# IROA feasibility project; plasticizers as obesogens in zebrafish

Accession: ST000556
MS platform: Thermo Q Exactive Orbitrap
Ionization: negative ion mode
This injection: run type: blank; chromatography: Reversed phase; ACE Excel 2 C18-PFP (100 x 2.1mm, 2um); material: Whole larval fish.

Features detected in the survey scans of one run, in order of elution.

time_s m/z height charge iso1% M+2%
36 402.925 1.5e4 - - -
36 196.907 1.1e5 - - -
36 88.966 1.1e5 - - -
36 152.917 8.9e4 - - -
36 150.962 6.4e4 - - -
36 132.868 3.0e4 - - -
36 390.878 2.9e4 - - -
36 252.946 2.6e4 - - -
36 431.789 2.5e4 - - -
36 352.931 2.5e4 - - -
36 332.888 2.3e4 - - -
36 220.807 2.0e4 - - -
36 269.362 1.9e4 - - -
36 370.310 1.4e4 - - -
37 269.855 1.0e5 - - -
37 136.872 9.8e4 - - -
37 314.335 8.1e4 - - -
37 180.862 8.0e4 - - -
37 134.875 7.8e4 - - -
37 299.367 5.1e4 - - -
37 202.918 4.6e4 - - -
37 138.870 4.1e4 - - -
37 330.326 4.1e4 - - -
37 318.833 3.6e4 - - -
37 370.885 2.8e4 - - -
37 78.958 2.6e4 - - -
37 278.861 2.5e4 - - -
37 400.810 2.4e4 - - -
37 331.821 2.4e4 - - -
37 331.323 2.4e4 - - -
37 170.909 2.2e4 - - -
37 345.300 2.1e4 - - -
37 366.814 1.7e4 - - -
37 348.820 1.6e4 - - -
37 368.871 1.4e4 - - -
37 150.983 1.4e5 - - -
37 198.923 1.0e5 - - -
37 284.918 8.7e4 - - -
37 440.887 7.1e4 - - -
37 372.902 6.7e4 - - -
37 366.297 6.4e4 - - -
37 351.820 4.9e4 - - -
37 88.899 4.9e4 - - -
37 286.934 4.6e4 - - -
37 391.805 4.5e4 - - -
37 320.844 4.4e4 - - -
37 134.865 4.1e4 - - -
37 352.875 4.1e4 - - -
37 328.907 4.1e4 - - -
37 144.904 3.4e4 - - -
37 188.894 3.2e4 - - -
37 375.304 3.1e4 - - -
37 360.828 2.9e4 - - -
37 232.915 2.7e4 - - -
37 190.891 2.6e4 - - -
37 154.974 2.2e4 - - -
37 329.826 2.2e4 - - -
37 309.825 2.1e4 - - -
37 335.320 2.1e4 - - -
37 208.947 2.0e4 - - -
37 192.889 2.0e4 - - -
37 264.875 1.9e4 - - -
37 342.815 1.9e4 - - -
37 288.350 1.7e4 - - -
37 349.318 1.6e4 - - -
37 313.844 1.4e4 - - -
37 136.863 1.4e4 - - -
37 230.899 1.4e4 - - -
37 124.984 1.3e4 - - -
37 238.877 1.2e5 - - -
37 226.966 8.1e4 - - -
37 270.867 7.8e4 - - -
37 146.946 6.3e4 - - -
37 530.878 5.5e4 - - -
37 164.957 5.4e4 - - -
37 374.887 4.8e4 - - -
37 352.906 4.4e4 - - -
37 229.872 4.1e4 - - -
37 285.344 3.9e4 - - -
37 266.911 3.6e4 - - -
37 138.965 3.2e4 - - -
37 100.985 3.0e4 - - -
37 301.852 2.6e4 - - -
37 189.889 2.5e4 - - -
37 123.902 2.3e4 - - -
37 292.937 2.0e4 - - -
37 264.894 1.8e4 - - -
37 273.355 1.7e4 - - -
37 259.384 1.6e4 - - -
37 280.859 1.6e4 - - -
37 273.874 1.5e4 - - -
37 232.944 1.5e4 - - -
37 102.956 1.4e5 - - -
37 376.903 1.1e5 - - -
37 444.890 7.8e4 - - -
37 362.940 7.6e4 1 32 -
37 294.953 6.9e4 - - -
37 238.891 6.1e4 - - -
37 310.850 6.0e4 - - -
37 281.858 4.1e4 - - -
